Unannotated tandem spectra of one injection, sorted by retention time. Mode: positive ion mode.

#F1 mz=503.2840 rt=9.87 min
Ion m/z	Abund
133.0918	40
137.0618	45
369.2216	45
378.9887	47
401.2472	42
437.2112	45
443.3368	40
457.1927	40
457.2810	151
459.2543	47
476.2969	42
482.2254	40
501.3386	68
503.2852	999

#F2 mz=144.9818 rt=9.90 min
Ion m/z	Abund
121.9667	999
122.9717	44
131.9600	171
144.9818	225

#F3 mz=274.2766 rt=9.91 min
Ion m/z	Abund
107.9617	63
116.0731	65
217.1231	47
256.2553	91
274.2749	999

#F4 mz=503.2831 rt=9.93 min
Ion m/z	Abund
87.0461	77
203.1316	52
264.2824	42
325.2358	51
399.2271	66
411.2823	47
432.3536	47
457.2845	152
458.3633	52
473.2364	58
501.2940	45
501.3377	117
501.3952	92
503.2840	999

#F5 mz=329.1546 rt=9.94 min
Ion m/z	Abund
90.9759	101
190.9013	34
207.1252	47
235.8964	38
245.8941	45
283.1497	93
288.9653	45
327.1161	32
327.1769	43
327.2155	31
327.2632	86
327.3827	102
329.1571	999

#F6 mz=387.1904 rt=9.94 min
Ion m/z	Abund
161.0193	188
163.0175	188
187.1708	174
207.0732	181
263.1676	174
283.1495	470
283.1822	239
298.3047	224
311.0681	174
339.3273	261
341.1953	832
384.4034	195
385.2222	347
385.2590	999

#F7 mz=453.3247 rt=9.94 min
Ion m/z	Abund
97.0990	96
98.9842	749
117.0896	77
157.1223	77
173.0804	123
187.0374	999
188.0381	65
199.0528	88
228.1778	85
335.1837	69
450.2992	73
451.2490	135
451.5395	108
451.7643	111

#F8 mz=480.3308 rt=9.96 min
Ion m/z	Abund
98.9841	585
124.9402	299
227.1983	82
228.2380	76
231.0960	102
268.1699	112
311.1386	266
312.1385	230
375.1732	82
419.2466	95
473.1690	85
478.1795	82
478.3693	105
480.3314	999

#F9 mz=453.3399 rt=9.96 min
Ion m/z	Abund
98.9847	259
187.0384	755
188.0440	58
205.0239	96
205.0465	102
216.9150	70
239.1448	78
301.1126	58
311.1445	96
329.1908	61
363.3655	61
451.1624	61
451.2166	142
453.3335	999

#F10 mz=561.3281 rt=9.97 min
Ion m/z	Abund
90.9773	47
124.0381	33
124.0855	88
156.1046	45
239.2628	37
309.3329	41
310.3179	42
326.8969	37
415.2547	58
516.3316	46
556.5984	63
559.3807	939
559.5146	234
561.3267	999

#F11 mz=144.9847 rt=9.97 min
Ion m/z	Abund
103.9567	55
121.9659	999
123.9713	99
131.9600	314
144.9816	347

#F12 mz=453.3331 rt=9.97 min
Ion m/z	Abund
98.9827	210
101.0959	82
116.9932	90
157.1292	114
187.0387	451
205.0484	154
216.9250	105
219.0973	73
267.1668	73
387.9845	79
393.1889	84
435.3589	154
451.2326	117
453.3321	999

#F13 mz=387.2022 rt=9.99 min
Ion m/z	Abund
149.0966	45
158.9668	33
283.1568	88
295.1871	52
318.0615	42
318.2139	38
319.2415	35
329.0441	49
341.1939	176
362.9845	41
371.2253	36
382.6510	35
385.2510	356
387.2028	999

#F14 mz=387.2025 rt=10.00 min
Ion m/z	Abund
139.1094	52
147.0461	56
153.0998	54
161.0171	42
176.9729	42
213.0182	66
297.2049	41
326.3051	42
341.1897	173
343.1915	46
346.9900	76
385.2203	69
385.2573	401
387.1994	999

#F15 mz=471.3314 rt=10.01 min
Ion m/z	Abund
210.0991	38
215.1940	46
295.1642	77
301.1124	42
301.9012	59
327.2011	37
353.1534	42
425.2802	50
443.3420	55
469.2765	42
469.3083	46
469.3381	107
469.3916	42
471.3296	999

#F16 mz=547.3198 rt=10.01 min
Ion m/z	Abund
258.9150	108
271.0959	85
276.2314	95
313.1411	92
393.3343	105
479.3247	999
479.7230	102
480.3298	328
499.3819	92
502.2964	111
544.3813	164
545.3676	197
545.5013	115
547.3209	206

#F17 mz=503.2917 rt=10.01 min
Ion m/z	Abund
107.9656	350
170.1701	262
177.1393	300
199.0940	212
249.1953	362
371.2806	287
412.2794	275
413.3236	287
427.2986	262
457.2772	662
458.4853	212
487.3230	362
499.3721	325
501.3410	999

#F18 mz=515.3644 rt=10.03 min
Ion m/z	Abund
176.9896	681
179.8098	794
219.1416	930
283.2658	659
289.1079	567
329.1528	590
336.3238	703
352.0263	590
400.8932	659
467.3616	681
482.2087	635
512.3914	999
512.4971	862
513.3322	886

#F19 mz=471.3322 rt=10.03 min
Ion m/z	Abund
90.9762	42
98.1025	56
177.0899	56
227.2027	56
252.0684	41
268.9979	42
283.1821	66
330.1082	54
373.7192	44
404.2755	39
410.9919	39
469.3990	49
469.5626	39
471.3297	999

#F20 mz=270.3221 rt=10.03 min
Ion m/z	Abund
82.0261	785
99.0436	963
155.0578	606
225.1091	606
227.2554	927
235.0641	678
253.1989	999

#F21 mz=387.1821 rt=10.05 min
Ion m/z	Abund
80.9408	159
82.9438	159
133.0883	151
201.1689	151
218.0874	198
223.0902	262
283.1455	277
311.1688	206
341.1805	325
341.9282	151
352.2043	206
385.2507	999
385.2940	420

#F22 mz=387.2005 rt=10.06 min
Ion m/z	Abund
80.9484	92
195.1394	49
197.0751	49
221.1166	50
262.9247	50
270.9901	77
322.0524	58
325.0847	60
341.1963	73
342.1998	71
347.0389	49
384.8946	56
385.2551	377
387.2026	999

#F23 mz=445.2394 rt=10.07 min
Ion m/z	Abund
205.1365	58
230.9206	33
239.9633	49
277.9994	38
368.2522	47
389.1885	42
390.1136	46
399.2289	91
406.9353	55
408.0457	35
443.2160	40
443.2962	128
443.3334	148
445.2401	999

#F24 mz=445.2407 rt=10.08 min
Ion m/z	Abund
139.0726	37
148.9399	38
184.8715	39
205.0826	29
208.9312	29
309.0705	29
321.0512	36
341.1929	40
399.2355	96
427.9492	40
442.8844	43
443.2956	161
443.3414	92
445.2420	999

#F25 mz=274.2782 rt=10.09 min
Ion m/z	Abund
175.0330	64
195.0928	61
199.0443	83
256.2654	125
274.2780	999

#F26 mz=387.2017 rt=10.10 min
Ion m/z	Abund
87.9776	33
90.9808	36
92.0590	33
133.0870	42
217.0458	40
221.1345	49
233.1866	32
283.1348	41
298.3333	32
341.1891	130
356.1347	36
385.2618	262
385.3979	48
387.2029	999

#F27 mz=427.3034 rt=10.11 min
Ion m/z	Abund
80.9434	39
90.9780	100
165.0959	39
174.9980	44
191.1223	40
219.1480	61
259.1244	37
333.0752	46
338.3459	58
346.9615	72
347.9845	51
424.3423	37
425.2480	49
427.3019	999

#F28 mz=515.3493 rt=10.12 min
Ion m/z	Abund
175.0738	588
256.2649	279
269.8018	367
346.2302	500
349.2905	323
366.1400	397
431.3458	294
447.0054	470
470.3246	294
497.4283	397
512.4285	382
512.5167	500
513.0079	544
513.3835	999

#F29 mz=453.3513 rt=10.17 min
Ion m/z	Abund
90.9757	242
98.9843	553
187.0380	999
188.0339	242
205.0542	349
218.9218	262
265.1408	291
282.9676	233
286.9928	330
359.3185	223
435.3714	262
450.2110	388
450.7519	369
451.0022	291

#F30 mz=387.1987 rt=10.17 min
Ion m/z	Abund
80.9483	54
81.0710	54
82.9456	38
158.9658	59
190.1238	38
216.9197	68
220.9491	29
327.1864	29
341.1973	156
343.8233	48
382.3829	32
385.1756	73
385.2586	331
387.1960	999

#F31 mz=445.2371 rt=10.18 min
Ion m/z	Abund
107.9737	40
171.0749	26
171.9197	28
216.9361	31
310.9996	28
341.2298	30
371.2220	30
398.6747	26
399.2303	53
408.9666	41
429.1576	35
443.2917	143
443.3377	89
445.2400	999

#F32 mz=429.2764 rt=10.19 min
Ion m/z	Abund
90.9766	117
121.1038	96
130.0867	89
132.9852	70
149.0950	89
160.8782	82
165.0920	87
190.9050	131
205.1227	68
247.1735	61
307.1805	66
427.1595	63
427.3025	999
429.2792	307

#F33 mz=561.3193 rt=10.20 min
Ion m/z	Abund
158.9646	51
226.9568	92
230.9834	40
270.0056	47
282.2754	44
283.2872	60
378.2021	45
457.2721	59
479.3323	77
515.3355	73
516.3313	57
559.3858	543
559.5222	272
561.3260	999

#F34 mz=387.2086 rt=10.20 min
Ion m/z	Abund
90.9763	85
133.0836	179
139.1160	89
218.9104	154
219.0398	81
321.3122	154
329.1593	106
341.1889	223
342.1748	122
342.2045	130
384.7036	106
385.2123	236
385.2589	999
385.3577	97

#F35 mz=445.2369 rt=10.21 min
Ion m/z	Abund
107.9707	42
177.1057	42
230.1385	32
276.9417	33
315.1170	31
353.0059	43
399.2122	32
399.2562	47
400.2439	44
412.4659	40
425.3092	31
443.3030	275
443.3373	249
445.2404	999

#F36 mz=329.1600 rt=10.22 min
Ion m/z	Abund
90.9762	324
207.1245	41
210.1257	91
225.1082	43
255.1406	84
263.8788	48
269.1653	84
285.1363	77
286.3087	43
312.2498	63
327.1151	48
327.2580	86
327.3862	54
329.1589	999

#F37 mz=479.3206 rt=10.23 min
Ion m/z	Abund
124.9386	140
137.0933	18
208.9692	23
237.0710	17
277.2183	22
285.2701	26
311.1357	142
348.9846	17
393.2121	18
435.3781	23
457.0302	23
477.2686	16
477.2932	19
479.3235	999

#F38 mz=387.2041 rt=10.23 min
Ion m/z	Abund
82.9443	39
216.9287	68
218.9167	92
219.0655	61
273.1450	53
304.1953	53
304.9793	63
339.3464	41
341.1894	197
383.3599	44
385.2569	362
387.1994	999

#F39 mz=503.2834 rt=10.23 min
Ion m/z	Abund
107.9561	80
232.1420	76
266.8585	78
288.0203	102
341.1864	76
357.2676	78
398.2110	88
457.2731	236
458.2839	88
489.2923	73
501.0155	97
501.3208	85
501.3715	256
503.2807	999

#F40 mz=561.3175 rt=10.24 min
Ion m/z	Abund
87.0424	40
158.9672	107
310.3055	92
339.7213	43
357.2029	43
363.2462	40
469.3148	68
479.3257	83
513.3532	43
515.3164	140
516.3293	103
559.3859	871
559.5159	472
561.3232	999

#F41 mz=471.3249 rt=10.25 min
Ion m/z	Abund
80.9485	30
184.8917	43
199.0921	68
210.0467	29
221.1194	41
305.0997	47
425.0992	29
425.2808	32
441.3323	47
468.2620	36
469.3206	41
471.3307	999

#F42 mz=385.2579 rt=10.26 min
Ion m/z	Abund
80.9540	162
82.9439	131
95.0509	115
140.0702	173
168.0531	157
197.0199	99
216.9240	152
284.8931	178
318.9966	178
338.3480	99
341.1979	110
383.2782	816
383.4532	99
385.2566	999

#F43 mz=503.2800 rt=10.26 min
Ion m/z	Abund
135.0081	37
158.9694	59
168.0801	58
176.0347	42
256.2611	83
276.9484	71
306.2530	59
309.0901	36
399.2307	51
415.2277	42
473.1653	36
501.3040	100
501.3310	71
503.2823	999

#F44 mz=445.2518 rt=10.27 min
Ion m/z	Abund
99.1149	401
118.0882	216
225.0509	304
309.0445	401
341.1973	264
357.1818	274
376.9568	255
378.9941	216
379.9633	245
399.2322	999
400.2278	343
442.4424	382
443.2516	323
443.3073	754

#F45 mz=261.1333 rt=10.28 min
Ion m/z	Abund
90.9787	154
132.9897	61
189.0940	57
192.0275	57
193.0560	86
220.1636	50
259.1129	63
261.1337	999

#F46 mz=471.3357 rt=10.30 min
Ion m/z	Abund
90.9792	40
132.9834	52
166.0934	33
207.0685	32
216.9231	61
252.9689	33
300.0345	32
302.8509	46
404.9726	38
451.3590	32
468.3828	32
469.2053	46
469.4253	82
471.3304	999

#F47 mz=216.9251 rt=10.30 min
Ion m/z	Abund
80.9494	999

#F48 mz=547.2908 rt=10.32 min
Ion m/z	Abund
80.9491	94
82.9454	126
204.9844	77
226.9506	117
409.0355	88
417.2091	88
477.0163	114
479.3240	999
480.3226	271
481.3228	128
529.3755	71
544.3147	131
545.3588	260
545.5869	91

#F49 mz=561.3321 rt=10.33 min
Ion m/z	Abund
186.0032	40
226.9568	44
425.0227	35
428.9993	35
490.9568	43
505.2820	47
507.8536	36
515.3256	148
538.9058	42
559.3779	609
559.4664	95
559.5177	380
559.8165	67
561.3287	999

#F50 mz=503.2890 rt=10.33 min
Ion m/z	Abund
163.0019	444
177.0942	319
181.0109	430
240.9680	361
310.1259	319
339.2569	472
369.2289	319
399.2343	583
437.1849	416
457.2750	805
458.2821	999
465.0091	444
501.3335	541
501.3975	458

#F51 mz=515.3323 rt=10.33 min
Ion m/z	Abund
282.1390	370
312.0826	236
411.2772	213
419.1945	281
444.9969	236
448.9881	281
471.3216	224
477.0088	247
477.3135	236
487.9822	404
495.3840	236
512.5116	999
513.3542	572
513.5414	449

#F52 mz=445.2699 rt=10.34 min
Ion m/z	Abund
90.9766	309
242.9261	138
299.1569	252
341.1934	138
361.2359	138
366.1465	227
378.3072	260
383.2018	195
386.9784	130
399.2383	853
413.2268	276
442.2274	252
443.2983	999
443.3379	544

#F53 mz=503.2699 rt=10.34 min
Ion m/z	Abund
118.0857	358
161.0200	308
263.2728	592
335.1804	296
336.9792	358
378.3424	419
388.1370	271
399.2334	444
418.9917	284
439.2017	271
457.2767	419
458.2702	271
500.3817	432
501.3456	999

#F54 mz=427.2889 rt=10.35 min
Ion m/z	Abund
115.0584	565
116.9867	369
133.0876	869
141.0705	565
165.0921	478
170.9705	847
174.0837	543
274.8817	369
357.1407	478
381.2601	478
386.9873	391
424.9867	652
425.3303	999

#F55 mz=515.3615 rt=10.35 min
Ion m/z	Abund
80.9448	324
88.0784	389
90.9781	311
217.1056	350
256.2662	519
259.9327	558
283.2652	285
315.9709	441
349.1853	389
448.2900	311
457.3418	519
512.3849	558
512.5073	999
513.3781	337

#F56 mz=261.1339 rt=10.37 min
Ion m/z	Abund
90.9757	161
124.0893	66
133.9876	51
191.9753	98
261.1331	999

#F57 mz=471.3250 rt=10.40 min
Ion m/z	Abund
152.8355	56
175.0345	64
176.0631	72
226.9542	87
264.9611	56
268.0887	85
319.1289	64
381.1588	50
408.2476	48
435.3811	117
469.2404	74
469.3569	85
469.4390	50
471.3301	999

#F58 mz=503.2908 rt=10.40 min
Ion m/z	Abund
93.0339	577
180.0814	609
191.0324	375
207.0978	343
254.9307	562
280.2286	734
325.1245	406
369.2302	343
372.2429	500
399.2212	437
447.0760	531
448.2347	312
457.2755	968
501.3321	999

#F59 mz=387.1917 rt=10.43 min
Ion m/z	Abund
80.9479	371
89.0588	309
90.9790	247
150.9377	484
193.1883	288
218.9105	329
304.0974	227
318.9945	371
331.0941	206
341.1145	175
341.1907	474
371.2284	237
385.2542	999

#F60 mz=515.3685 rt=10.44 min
Ion m/z	Abund
87.0466	385
284.3086	500
288.9504	357
319.1707	385
332.2033	357
335.1985	485
379.7162	442
451.3014	414
479.3331	371
488.0006	357
512.3621	342
512.4886	442
512.5167	428
513.3984	999

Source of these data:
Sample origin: Homo sapiens
Mass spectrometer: maXis
Preparation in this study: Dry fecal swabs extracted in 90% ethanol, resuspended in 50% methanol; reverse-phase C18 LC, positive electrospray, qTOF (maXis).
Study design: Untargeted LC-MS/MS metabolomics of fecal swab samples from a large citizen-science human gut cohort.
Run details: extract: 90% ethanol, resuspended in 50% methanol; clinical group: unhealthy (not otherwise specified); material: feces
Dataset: AmericanGut3K dataset
